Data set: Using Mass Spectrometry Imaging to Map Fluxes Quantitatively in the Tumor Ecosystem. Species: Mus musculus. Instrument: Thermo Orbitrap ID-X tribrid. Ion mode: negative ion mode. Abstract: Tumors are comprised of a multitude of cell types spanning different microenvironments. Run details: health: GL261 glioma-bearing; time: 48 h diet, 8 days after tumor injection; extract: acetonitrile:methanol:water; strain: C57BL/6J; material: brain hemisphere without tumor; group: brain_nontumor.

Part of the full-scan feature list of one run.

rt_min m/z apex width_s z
8.28 98.964 4.2e3 11 -
8.28 448.887 2.9e3 8 -
8.28 393.036 2.1e3 10 -
8.28 106.965 1.6e3 8 -
8.32 726.799 6.0e3 44 -
8.32 97.960 3.7e3 10 -
8.32 353.005 1.5e3 11 -
8.32 78.966 1.4e3 10 -
8.35 156.943 2.4e4 8 -
8.35 91.021 2.2e4 17 -
8.35 166.975 2.1e4 8 -
8.35 200.953 2.8e3 11 -
8.35 187.025 2.6e3 13 -
8.35 724.824 2.3e3 35 -
8.35 538.857 2.1e3 15 -
8.35 403.832 1.8e3 33 -
8.35 748.781 1.6e3 25 -
8.38 350.914 2.8e4 33 -
8.38 214.937 1.8e4 54 -
8.38 350.911 9.9e3 19 -
8.38 176.926 6.0e3 9 -
8.38 203.020 3.9e3 15 -
8.38 374.880 3.2e3 13 -
8.38 154.062 2.8e3 23 -
8.38 106.965 2.6e3 15 -
8.38 216.934 2.3e3 110 -
8.38 148.965 1.9e3 6 -
8.38 526.865 1.7e3 13 -
8.38 266.901 1.5e3 11 -
8.38 293.052 1.5e3 8 -
8.41 342.940 2.4e4 11 -
8.41 372.904 1.1e4 23 -
8.41 550.833 6.7e3 15 1
8.41 702.842 3.1e3 31 -
8.41 130.087 2.5e3 11 -
8.41 254.924 2.2e3 8 -
8.41 450.877 2.1e3 13 -
8.41 358.907 1.5e3 27 -
8.44 138.936 1.1e4 17 -
8.44 548.864 8.1e3 35 -
8.44 726.788 4.3e3 35 1
8.44 360.951 3.1e3 15 -
8.44 200.953 2.7e3 8 -
8.44 123.902 2.7e3 21 -
8.44 626.835 2.4e3 13 -
8.44 91.040 2.2e3 8 -
8.44 625.861 2.2e3 27 -
8.44 179.056 2.2e3 25 -
8.44 448.899 1.8e3 19 -
8.44 371.540 1.7e3 11 -
8.44 394.839 1.7e3 17 -
8.44 655.870 1.6e3 23 -
8.44 174.966 1.5e3 27 -
8.44 196.926 1.4e3 42 -
8.47 176.961 1.7e4 73 -
8.47 175.960 1.5e4 48 -
8.47 275.018 8.3e3 10 -
8.47 95.980 7.5e3 13 -
8.47 450.984 6.6e3 10 -
8.47 702.853 4.1e3 33 -
8.47 134.047 3.6e3 21 -
8.47 372.889 3.4e3 42 -
8.47 281.052 3.0e3 8 -
8.47 279.036 2.6e3 10 -
8.47 295.031 2.6e3 8 -
8.47 80.965 2.4e3 13 -
8.47 148.040 2.2e3 27 -
8.47 538.861 2.0e3 13 -
8.47 215.938 1.9e3 52 -
8.47 196.915 1.7e3 13 -
8.47 535.085 1.6e3 10 -
8.47 643.897 1.5e3 13 -
8.51 112.986 1.1e4 23 -
8.51 94.990 3.7e3 27 -
8.51 178.051 2.7e3 11 -
8.54 191.016 1.8e4 15 -
8.54 138.936 9.1e3 15 -
8.54 158.950 8.3e3 12 -
8.54 617.984 8.2e3 11 -
8.54 88.041 6.3e3 21 -
8.54 617.977 6.2e3 13 -
8.54 129.019 5.5e3 15 -
8.54 92.022 5.4e3 15 -
8.54 191.014 5.0e3 13 -
8.54 90.971 5.0e3 15 -
8.54 96.978 5.0e3 13 -
8.54 75.962 4.2e3 31 -
8.54 191.012 3.1e3 8 -
8.54 172.958 2.8e3 6 -
8.54 99.020 2.7e3 17 -
8.54 200.953 2.5e3 13 -
8.54 220.505 2.2e3 10 -
8.54 162.982 1.9e3 19 -
8.54 311.063 1.9e3 12 -
8.54 112.012 1.6e3 10 -
8.54 362.051 1.5e3 10 -
8.57 116.929 3.1e4 8 -
8.57 207.015 2.7e4 10 -
8.57 193.024 9.6e3 12 -
8.57 604.073 8.3e3 12 1
8.57 85.030 7.4e3 13 -
8.57 174.041 6.5e3 10 -
8.57 366.984 3.4e3 17 -
8.57 121.041 2.9e3 23 -
8.57 117.929 2.8e3 15 -
8.57 351.312 2.5e3 12 -
8.57 482.964 2.2e3 8 -
8.57 714.825 1.7e3 12 -
8.57 403.833 1.6e3 48 -
8.60 87.009 9.6e3 13 -
8.60 111.008 4.1e3 19 -
8.60 147.030 3.2e3 15 -
8.60 91.040 2.8e3 10 -
8.60 158.925 2.0e3 15 -
8.63 175.025 5.4e3 14 -
8.63 75.009 4.2e3 19 -
8.63 87.004 2.6e3 21 -
8.63 189.040 1.9e3 10 -
8.63 549.845 1.6e3 12 -
8.67 550.827 4.9e3 19 1
8.67 124.040 2.1e3 12 -
8.67 263.041 1.8e3 15 -
8.67 637.833 1.8e3 27 -
8.70 116.928 2.4e4 27 -
8.70 374.868 3.2e3 38 -
8.70 233.031 2.9e3 14 -
8.70 561.820 1.6e3 14 -
8.73 205.035 2.5e4 6 1
8.73 272.924 6.7e3 27 -
8.73 117.019 6.3e3 8 -
8.73 161.009 5.3e3 6 -
8.73 168.989 5.3e3 15 -
8.73 178.051 2.9e3 14 -
8.73 396.994 1.4e3 10 -
8.76 83.025 5.0e3 27 -
8.76 235.046 4.1e3 12 -
8.76 196.936 3.5e3 12 -
8.76 234.920 3.4e3 12 -
8.76 200.953 2.9e3 21 -
8.76 115.040 2.4e3 25 -
8.76 187.025 1.9e3 8 -
8.76 226.861 1.5e3 12 -
8.76 159.030 1.5e3 10 -
8.80 93.019 4.3e3 21 -
8.80 131.035 2.3e3 8 -
8.80 159.894 1.6e3 8 -
8.83 117.019 2.0e4 15 -
8.83 161.009 1.7e4 8 -
8.83 177.001 1.2e4 8 -
8.83 133.013 1.1e4 10 -
8.83 536.937 3.3e3 10 -
8.83 130.087 2.8e3 38 -
8.83 259.023 2.6e3 10 -
8.83 712.902 2.5e3 10 -
8.83 169.492 1.9e3 12 -
8.83 631.864 1.9e3 8 -
8.83 84.747 1.6e3 8 -
8.86 94.979 1.7e4 8 -
8.86 251.041 1.6e4 14 1
8.86 138.935 7.4e3 25 -
8.86 157.949 7.3e3 29 -
8.86 690.920 5.9e3 10 -
8.86 360.970 3.3e3 12 -
8.86 154.062 2.7e3 54 -
8.86 74.025 2.6e3 25 -
8.86 156.895 2.5e3 19 -
8.86 525.022 1.8e3 8 -
8.86 398.955 1.8e3 10 -
8.86 164.895 1.4e3 17 -
8.86 149.046 1.4e3 12 -
8.89 207.051 1.0e4 8 -
8.89 95.980 7.3e3 13 -
8.89 75.009 5.0e3 29 -
8.89 162.893 4.1e3 15 -
8.89 91.040 3.3e3 32 -
8.89 160.893 3.2e3 17 -
8.89 121.041 3.1e3 29 -
8.89 118.918 2.2e3 27 -
8.89 159.894 2.0e3 13 -
8.89 124.040 1.9e3 8 -
8.89 189.040 1.5e3 17 -
8.89 161.045 1.4e3 10 -
8.92 350.914 1.5e4 38 -
8.92 140.983 4.1e3 8 -
8.92 80.965 2.3e3 33 -
8.92 87.003 2.1e3 13 -
8.92 77.970 1.9e3 40 -
8.96 544.967 3.5e3 11 -
8.96 178.051 3.1e3 23 -
8.96 203.020 3.0e3 10 -
8.96 99.020 2.8e3 23 -
8.96 148.040 2.5e3 13 -
8.96 74.991 2.2e3 63 -
8.99 368.999 2.2e4 10 1
8.99 638.034 1.2e4 11 1
8.99 140.983 1.0e4 10 -
8.99 638.025 6.9e3 8 -
8.99 88.988 5.5e3 25 -
8.99 231.032 5.1e3 11 2
8.99 183.996 5.0e3 13 -
8.99 440.918 5.0e3 11 -
8.99 544.961 3.1e3 10 -
8.99 208.535 2.4e3 11 -
8.99 382.100 1.7e3 8 -
8.99 660.015 1.5e3 10 -
9.02 264.952 2.2e4 10 -
9.02 237.025 2.2e4 11 1
9.02 88.040 6.5e3 11 -
9.02 83.025 5.4e3 23 -
9.02 102.056 5.0e3 13 -
9.02 86.974 3.3e3 13 -
9.02 166.975 3.1e3 10 -
9.02 145.014 1.5e3 11 -
9.05 194.906 1.2e4 13 -
9.05 320.978 8.2e3 9 -
9.05 166.054 7.5e3 52 -
9.05 163.025 6.1e3 9 -
9.05 85.029 5.4e3 11 -
9.05 90.971 4.5e3 9 -
9.05 99.926 4.3e3 11 -
9.05 267.036 4.2e3 11 -
9.05 134.047 4.2e3 31 -
9.05 159.985 3.9e3 8 -
9.05 189.004 3.9e3 11 -
9.05 147.030 2.5e3 9 -
9.05 179.056 2.3e3 25 -
9.05 496.943 1.8e3 8 -
9.05 219.015 1.7e3 25 -
9.05 305.875 1.6e3 9 -
9.05 249.025 1.6e3 52 -
9.05 399.009 1.6e3 9 -
9.05 142.051 1.5e3 21 -
9.05 626.839 1.5e3 6 -
9.08 94.979 1.7e4 9 -
9.08 579.028 1.6e4 11 1
9.08 129.019 1.1e4 9 -
9.08 454.021 3.3e3 17 -
9.08 92.025 3.2e3 34 -
9.08 74.025 2.9e3 11 -
9.08 121.029 2.9e3 36 -
9.08 77.970 2.2e3 9 -
9.08 612.760 1.4e3 17 -
9.11 133.014 1.4e4 29 -
9.11 96.970 8.7e3 25 -
9.11 92.022 6.0e3 25 -
9.11 100.986 4.8e3 25 -
9.11 629.986 4.1e3 13 -
9.11 75.962 3.7e3 13 -
9.11 80.965 2.7e3 8 -
9.11 195.906 2.3e3 31 -
9.11 476.003 2.1e3 13 -
9.11 116.035 2.0e3 32 -
9.11 653.933 1.8e3 9 -
9.15 117.929 4.3e3 25 -
9.15 256.872 3.1e3 48 -
9.15 278.057 2.0e3 13 -
9.15 274.877 1.8e3 17 -
9.15 91.030 1.6e3 39 -
9.15 276.881 1.5e3 15 -
9.15 226.861 1.5e3 25 -
9.18 521.985 1.8e4 9 1
9.18 237.008 8.5e3 9 -
9.18 234.920 6.7e3 13 -
9.18 116.927 5.1e3 11 -
9.18 275.882 4.6e3 46 1
9.18 147.030 2.9e3 11 -
9.21 168.991 3.6e3 11 -
9.21 326.845 2.3e3 42 -
9.21 244.871 2.0e3 19 -
9.24 90.971 7.1e3 31 -
9.24 92.022 6.6e3 11 -
9.24 158.950 6.5e3 31 -
9.24 173.496 5.3e3 27 -
9.24 75.962 3.8e3 8 -
9.24 272.888 2.6e3 29 -
9.27 123.902 4.9e3 32 -
9.27 93.019 4.5e3 11 -
9.27 309.047 2.0e3 17 -
9.27 154.947 1.9e3 29 -
9.27 94.001 1.5e3 48 -
9.30 121.041 3.4e3 46 -
9.30 99.020 3.0e3 21 -
9.30 200.953 2.8e3 21 -
9.30 125.900 2.1e3 65 -
9.30 538.860 2.0e3 36 -
9.30 321.047 1.6e3 17 -
9.34 93.001 3.0e4 29 -
9.34 95.980 9.0e3 66 -
9.34 231.015 4.4e3 12 -
9.34 372.890 2.8e3 27 -
9.34 608.883 2.6e3 25 -
9.34 666.857 1.9e3 14 -
9.34 97.041 1.5e3 44 -
9.37 234.920 6.0e3 21 -
9.37 100.986 5.9e3 31 -
9.37 374.866 4.5e3 97 -
9.37 74.025 2.6e3 27 -
9.37 96.009 2.3e3 110 -
9.37 159.030 2.2e3 8 -
9.37 450.876 1.6e3 33 -
9.37 610.799 1.4e3 21 -
9.40 560.838 2.1e3 19 -
9.40 570.827 1.7e3 19 -
9.40 746.806 1.7e3 33 -
9.43 175.960 8.4e3 37 -
9.43 272.934 4.6e3 54 -
9.43 724.826 3.4e3 31 -
9.43 80.965 3.3e3 21 -
9.43 760.904 2.1e3 27 -
9.43 115.040 1.9e3 19 -
9.47 87.009 5.1e3 21 -
9.47 116.035 1.9e3 14 -
9.47 358.906 1.8e3 101 -
9.50 174.988 2.1e4 10 -
9.50 204.999 2.1e3 14 -
9.50 107.934 1.9e3 33 -
9.53 138.935 6.6e3 16 -
9.56 294.890 7.1e3 189 -
9.56 572.813 6.5e3 37 -
9.56 96.977 5.9e3 121 -
9.56 98.025 4.9e3 37 -
9.56 99.020 3.3e3 21 -
9.56 200.953 2.9e3 49 -
9.56 210.992 2.4e3 10 -
9.56 179.056 2.2e3 14 -
9.56 77.970 1.9e3 25 -
9.56 143.108 1.7e3 39 -
9.59 173.496 5.4e3 16 -
9.59 75.962 4.4e3 25 -
9.59 121.029 3.4e3 33 -
9.59 91.040 3.2e3 31 -
9.59 116.072 2.4e3 47 -
9.59 274.877 2.1e3 29 -
9.59 111.020 2.0e3 62 -
9.59 702.851 1.8e3 43 -
9.59 748.777 1.6e3 64 -
9.59 334.849 1.6e3 38 -
9.59 84.009 1.5e3 27 -
9.63 157.123 5.6e3 95 -
9.63 144.975 3.8e3 58 -
9.63 388.868 2.1e3 35 -
9.63 105.044 1.8e3 87 -
9.63 116.959 1.5e3 10 -
9.66 93.019 4.7e3 23 -
9.66 112.937 4.0e3 8 -
9.66 608.884 3.6e3 37 -
9.66 632.780 2.3e3 17 -
9.66 655.866 1.9e3 17 -
9.66 195.906 1.9e3 12 -
9.66 77.970 1.7e3 8 -
9.66 592.830 1.6e3 41 -
9.66 78.967 1.6e3 35 -
9.69 550.831 6.5e3 103 -
9.69 157.949 5.8e3 23 -
9.69 123.902 4.9e3 27 -
9.69 87.009 4.8e3 10 -
9.69 726.794 3.6e3 29 -
9.69 87.003 3.1e3 42 -
9.69 760.899 2.2e3 19 -
9.69 124.040 2.1e3 33 -
9.69 82.030 1.7e3 65 -
9.69 725.813 1.7e3 17 -
9.69 87.045 1.7e3 66 -
9.69 482.845 1.7e3 56 -
9.69 96.985 1.5e3 58 -
9.72 94.980 2.7e4 39 -
9.72 350.914 1.6e4 17 -
9.72 76.969 8.0e3 27 -
9.72 234.920 7.7e3 23 -
9.72 78.958 6.8e3 31 -
9.72 173.495 5.3e3 16 -
9.72 130.087 3.4e3 95 -
9.72 434.833 2.6e3 146 -
9.72 205.035 1.7e3 16 -
9.76 112.937 1.4e4 10 -
9.76 88.040 7.7e3 25 -
9.76 96.960 5.9e3 8 -
9.76 80.965 3.4e3 23 -
9.76 233.030 3.2e3 16 -
9.76 560.838 3.1e3 31 -
9.76 304.067 2.8e3 10 -
9.76 93.009 2.1e3 8 -
9.76 452.844 1.9e3 115 -
9.79 191.020 3.0e4 148 -
9.79 100.986 6.3e3 25 -
9.79 138.935 6.1e3 8 -
9.79 105.936 4.3e3 41 -
9.79 99.020 3.4e3 16 -
9.79 286.057 2.6e3 10 -
9.79 480.032 2.0e3 10 -
9.79 154.947 2.0e3 19 -
9.79 129.056 2.0e3 64 -
9.79 87.003 1.9e3 12 -
9.79 115.040 1.7e3 51 -
9.82 83.025 5.9e3 8 -
9.82 90.971 4.9e3 21 -
9.82 102.056 4.3e3 14 -
9.82 179.056 2.5e3 31 -
9.82 175.025 1.8e3 10 -
9.82 263.041 1.6e3 23 -
